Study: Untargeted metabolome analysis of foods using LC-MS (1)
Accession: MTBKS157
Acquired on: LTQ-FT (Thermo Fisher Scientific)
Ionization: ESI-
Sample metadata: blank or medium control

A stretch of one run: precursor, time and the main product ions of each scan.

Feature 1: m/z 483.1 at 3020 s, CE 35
+++ [> 50 %]: 437.2, 464.9
++ [15–50 %]: 460.4, 439.2, 474.3, 413.0, 426.9, 466.6, 311.1, 438.4, 445.5
+ [≤ 15 %]: 387.2, 409.8, 447.0, 301.3, 414.9, 283.2, 422.4, 345.5, 423.0, 448.1, 461.9, 454.8, 335.4, 413.8, 393.2, 456.0, 482.9, 439.9, 465.6

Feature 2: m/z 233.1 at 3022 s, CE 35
+++ [> 50 %]: 215.1
+ [≤ 15 %]: 233.2, 188.8, 217.2, 205.1

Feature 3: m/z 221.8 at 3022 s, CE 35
+++ [> 50 %]: 203.9
++ [15–50 %]: 221.6, 152.9, 159.1, 177.0
+ [≤ 15 %]: 203.2, 179.9, 165.0, 135.1, 99.0, 185.1, 126.9

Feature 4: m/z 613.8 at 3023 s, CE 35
+++ [> 50 %]: 527.2, 546.1, 587.4, 545.1, 569.2, 577.7, 567.4, 588.9
++ [15–50 %]: 604.5, 595.3, 464.5, 311.0, 529.1, 454.5, 462.9, 569.8, 578.8, 574.0, 576.1, 484.9, 345.1, 508.5, 530.3, 468.8
+ [≤ 15 %]: 524.1, 528.0, 613.7, 595.9, 339.1, 551.1, 511.5

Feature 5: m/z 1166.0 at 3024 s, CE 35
+++ [> 50 %]: 1006.1
+ [≤ 15 %]: 830.7, 906.3, 1119.8, 991.2, 802.8, 1056.3, 951.8, 1105.8

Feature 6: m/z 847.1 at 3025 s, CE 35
+++ [> 50 %]: 800.5
++ [15–50 %]: 826.6, 765.9, 648.1, 793.6, 645.8, 801.2, 784.9
+ [≤ 15 %]: 791.7, 736.7, 754.9

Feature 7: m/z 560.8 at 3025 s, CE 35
+++ [> 50 %]: 515.0, 543.3, 551.5, 542.3
++ [15–50 %]: 472.0, 560.9, 363.4, 513.6, 516.3, 537.5, 381.7, 313.3, 458.2, 301.4, 498.6, 483.9, 464.1
+ [≤ 15 %]: 435.1, 544.0, 529.5, 524.4, 493.0, 436.4, 502.0, 415.4, 471.2, 486.8, 429.9, 429.2, 514.3, 517.0

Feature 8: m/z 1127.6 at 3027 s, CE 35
+++ [> 50 %]: 1081.4
++ [15–50 %]: 868.5
+ [≤ 15 %]: 1105.6

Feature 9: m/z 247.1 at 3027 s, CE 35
+++ [> 50 %]: 229.1
+ [≤ 15 %]: 203.1, 231.0, 210.8, 184.7, 158.7, 181.1, 149.0

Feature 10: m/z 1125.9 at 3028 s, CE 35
+++ [> 50 %]: 1081.8, 1067.7
++ [15–50 %]: 1063.4

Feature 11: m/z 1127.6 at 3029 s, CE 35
+++ [> 50 %]: 1113.4
++ [15–50 %]: 1110.1

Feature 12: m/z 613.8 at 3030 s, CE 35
+++ [> 50 %]: 568.2, 569.0, 577.4, 613.9, 595.3
++ [15–50 %]: 596.0, 524.0, 569.7, 545.2, 573.4, 605.5, 437.8, 362.2, 500.3, 498.5, 576.3, 399.9, 554.2, 491.2
+ [≤ 15 %]: 414.0, 561.1, 427.4, 379.3, 496.1, 556.1, 591.0, 525.3

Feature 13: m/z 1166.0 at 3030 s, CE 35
+++ [> 50 %]: 1006.1
++ [15–50 %]: 1134.6
+ [≤ 15 %]: 987.6, 1166.3

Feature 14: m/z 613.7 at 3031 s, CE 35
+++ [> 50 %]: 568.1, 604.2, 545.0, 613.8
++ [15–50 %]: 589.9, 567.2, 522.7, 493.7, 354.1, 595.9, 570.4, 547.8, 518.5, 529.0
+ [≤ 15 %]: 605.8, 413.2, 482.1, 595.2, 520.4, 471.5, 538.7, 510.4, 569.2, 299.8, 550.8, 584.9, 533.1, 483.1, 524.6, 515.0

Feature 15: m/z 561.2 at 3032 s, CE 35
+++ [> 50 %]: 515.2, 542.9, 543.6, 459.1
++ [15–50 %]: 486.2, 525.6, 525.0, 560.9, 529.2, 456.6, 487.2, 552.6, 433.3, 516.1, 497.3, 465.2, 498.2, 532.4, 371.0
+ [≤ 15 %]: 288.9, 523.4, 421.1, 517.5, 544.2, 503.4, 468.9, 422.4, 355.3, 177.1, 331.9, 493.4

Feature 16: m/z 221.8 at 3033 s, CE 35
+++ [> 50 %]: 203.7
++ [15–50 %]: 177.1
+ [≤ 15 %]: 222.0, 205.3, 178.0, 199.4, 206.1, 193.0, 163.0, 179.3

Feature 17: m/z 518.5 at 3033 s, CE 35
+++ [> 50 %]: 509.7, 501.1, 500.2, 474.9
++ [15–50 %]: 473.8, 472.1, 492.2, 482.1, 422.2, 483.1, 361.1, 447.0, 261.1, 494.9, 432.8, 450.8, 499.4, 444.3, 473.1, 429.2, 369.9
+ [≤ 15 %]: 459.3, 477.0, 425.4, 314.1, 330.3, 319.4, 487.9, 454.4, 413.1, 393.2, 418.0, 304.8, 463.0, 331.2, 261.8

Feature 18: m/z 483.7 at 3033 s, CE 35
+++ [> 50 %]: 437.2, 438.2, 465.0
++ [15–50 %]: 439.2, 421.3, 465.9, 388.2, 475.0, 412.8, 439.8, 448.3, 383.0, 390.4, 399.2, 363.4
+ [≤ 15 %]: 422.4, 483.4, 403.2, 414.1, 329.3, 391.1, 415.9, 435.6, 355.3, 433.3, 387.1, 203.3, 386.1, 424.7, 341.3

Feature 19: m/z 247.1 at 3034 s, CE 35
+++ [> 50 %]: 229.2
+ [≤ 15 %]: 231.1, 189.2, 203.0, 185.0, 211.1

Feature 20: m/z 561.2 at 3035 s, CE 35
+++ [> 50 %]: 542.9, 515.1
++ [15–50 %]: 552.0, 413.2, 537.9, 559.5, 518.0, 513.4
+ [≤ 15 %]: 543.9, 493.2, 181.0, 283.9, 471.2, 478.0, 465.5, 519.8, 317.0, 220.2, 385.1, 374.1, 525.1, 558.8, 503.1, 458.4, 499.1, 477.1, 487.3, 402.1, 445.0, 341.2, 517.1, 415.1, 289.0

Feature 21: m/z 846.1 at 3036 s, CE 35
+++ [> 50 %]: 836.4, 817.9, 800.1, 776.4, 799.5, 508.8
++ [15–50 %]: 828.5, 809.6, 807.9, 730.6, 798.4, 677.1, 575.2

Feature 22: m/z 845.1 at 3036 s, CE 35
+++ [> 50 %]: 826.4, 721.4, 798.6, 805.3, 771.4
++ [15–50 %]: 472.5, 715.6, 745.9, 845.4
+ [≤ 15 %]: 797.1, 617.6, 827.7

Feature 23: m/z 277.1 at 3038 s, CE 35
+++ [> 50 %]: 259.1
+ [≤ 15 %]: 233.0, 215.2, 199.2, 243.2, 241.1, 259.9, 152.7, 133.9, 217.3, 181.1

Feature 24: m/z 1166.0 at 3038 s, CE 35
+++ [> 50 %]: 1006.1
++ [15–50 %]: 1166.3, 1124.1
+ [≤ 15 %]: 1077.6, 906.2, 1079.7

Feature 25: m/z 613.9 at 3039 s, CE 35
+++ [> 50 %]: 586.0, 578.2, 596.3, 577.1
++ [15–50 %]: 595.3, 563.4, 553.0, 604.5, 607.9, 581.3, 582.3, 566.8, 567.6, 605.6, 571.1, 499.1, 555.1, 529.6, 540.7, 517.2, 419.3, 355.1
+ [≤ 15 %]: 584.8, 348.5, 409.3, 569.8, 572.9, 509.3, 568.5, 597.1, 183.8, 524.2, 496.8, 591.0, 498.4, 465.3

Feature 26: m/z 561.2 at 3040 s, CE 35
+++ [> 50 %]: 542.7
++ [15–50 %]: 514.9, 524.5, 431.3, 552.4, 493.4, 267.9, 403.1
+ [≤ 15 %]: 243.3, 512.4, 465.2, 212.9, 463.5, 303.5, 522.3, 461.1, 327.4, 477.1, 533.1, 523.2, 490.5, 391.3, 544.6, 375.0, 513.7, 418.0, 360.3, 515.8, 258.2, 164.8, 516.5, 295.3, 504.0, 393.3, 483.6, 543.5

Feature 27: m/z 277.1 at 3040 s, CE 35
+++ [> 50 %]: 259.2
++ [15–50 %]: 199.1
+ [≤ 15 %]: 215.3, 241.3, 233.0, 230.8, 165.3, 234.0, 209.0, 246.9, 257.2

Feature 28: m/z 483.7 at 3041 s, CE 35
+++ [> 50 %]: 465.0, 437.1, 448.0, 466.0
++ [15–50 %]: 439.3, 425.5, 317.3, 438.2, 483.6, 456.1, 265.3, 446.9
+ [≤ 15 %]: 387.0, 339.2, 327.4, 292.2, 336.0, 385.1, 422.2, 391.3, 398.3, 364.0, 213.9, 403.3, 440.4, 368.2, 357.1, 435.1, 365.2, 323.4, 415.6, 182.7, 395.3, 396.2, 420.8, 358.0

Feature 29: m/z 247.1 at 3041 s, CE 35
+++ [> 50 %]: 229.1
+ [≤ 15 %]: 203.1, 185.1, 189.1, 115.0

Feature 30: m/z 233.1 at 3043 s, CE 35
+++ [> 50 %]: 215.1
+ [≤ 15 %]: 196.9, 233.1, 189.0

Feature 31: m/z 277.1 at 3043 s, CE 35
+++ [> 50 %]: 259.2
+ [≤ 15 %]: 215.1, 241.2, 258.5, 199.1, 233.1, 231.1, 162.7, 197.1, 165.1, 216.9, 183.2, 159.5

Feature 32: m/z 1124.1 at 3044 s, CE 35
+++ [> 50 %]: 1108.2

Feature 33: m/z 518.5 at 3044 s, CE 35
+++ [> 50 %]: 501.0, 473.2, 500.2, 450.0, 458.4, 496.4, 472.3, 423.4
++ [15–50 %]: 336.0, 355.9, 183.8, 450.9, 334.1, 443.1, 509.1, 304.6, 482.4, 361.9, 247.1, 455.0, 303.7, 461.3
+ [≤ 15 %]: 382.3, 497.8, 373.2, 474.1, 149.2, 477.3, 499.3, 236.4, 371.2, 474.9, 471.1, 460.1

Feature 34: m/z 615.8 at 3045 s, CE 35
+++ [> 50 %]: 597.6
++ [15–50 %]: 573.2, 547.1, 606.5, 518.6, 593.4, 580.0
+ [≤ 15 %]: 314.9, 435.4, 585.8, 557.1, 465.3, 359.5, 530.2, 538.1, 588.7, 577.2, 554.7, 553.2, 536.3, 520.4, 543.8, 569.2, 578.4, 439.7, 552.3, 497.5, 399.8, 599.0, 357.9, 558.2, 586.4

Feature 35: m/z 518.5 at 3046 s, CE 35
+++ [> 50 %]: 482.1, 501.2, 495.3
++ [15–50 %]: 499.9, 426.3, 346.2, 472.1, 474.9, 450.6, 275.2, 425.0, 467.9, 509.0, 410.2, 169.0, 417.6, 493.2, 347.1, 398.4
+ [≤ 15 %]: 473.2, 478.9, 234.1, 480.5, 456.3, 407.0, 388.2, 412.5, 427.7, 431.9, 319.2, 339.2, 475.6, 446.6, 469.9, 453.1, 262.0

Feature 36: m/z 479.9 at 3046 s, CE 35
+++ [> 50 %]: 433.2, 434.1, 461.1, 461.9
++ [15–50 %]: 443.5, 420.4, 436.8, 435.5, 459.3, 362.7, 458.0, 412.2, 317.2, 388.1, 473.8, 319.0
+ [≤ 15 %]: 413.9, 462.6, 391.1, 472.6, 415.3, 374.2, 350.2, 405.6, 396.3, 447.8, 349.2, 465.2, 387.1, 456.2, 407.1, 314.2, 444.2, 307.8, 421.9, 264.5

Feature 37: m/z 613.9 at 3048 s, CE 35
+++ [> 50 %]: 595.6, 566.3, 596.9, 561.0
++ [15–50 %]: 569.6, 201.1, 517.8, 568.2, 577.3, 570.4, 541.7, 580.8, 545.9, 572.0, 340.0, 509.0, 582.6
+ [≤ 15 %]: 271.9, 469.3, 539.2, 325.3, 567.1, 490.0, 578.1, 394.1, 513.5, 556.0, 358.1, 590.8

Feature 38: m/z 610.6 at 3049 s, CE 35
+++ [> 50 %]: 592.8, 553.1, 601.6, 565.2
++ [15–50 %]: 567.6, 546.9, 347.7, 527.0, 484.1, 437.9, 336.3, 588.1, 610.9, 583.7
+ [≤ 15 %]: 379.2, 563.9, 590.2, 436.3, 566.8, 538.1, 578.1, 515.5, 556.5, 521.1, 327.1, 517.9, 525.2, 543.0, 580.6, 582.3, 551.4, 219.9

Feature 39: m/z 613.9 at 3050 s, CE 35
+++ [> 50 %]: 578.0, 561.6, 596.5, 577.4
++ [15–50 %]: 595.2, 570.4, 397.4, 355.8, 576.8, 251.2, 573.2, 567.9, 226.0, 554.0, 604.7
+ [≤ 15 %]: 590.8, 481.6, 451.9, 567.3, 182.3, 529.2, 391.1, 549.0, 441.1, 516.4, 521.3, 613.5, 381.0, 297.3, 358.3

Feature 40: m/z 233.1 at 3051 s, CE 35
+++ [> 50 %]: 215.1
+ [≤ 15 %]: 217.2, 233.2
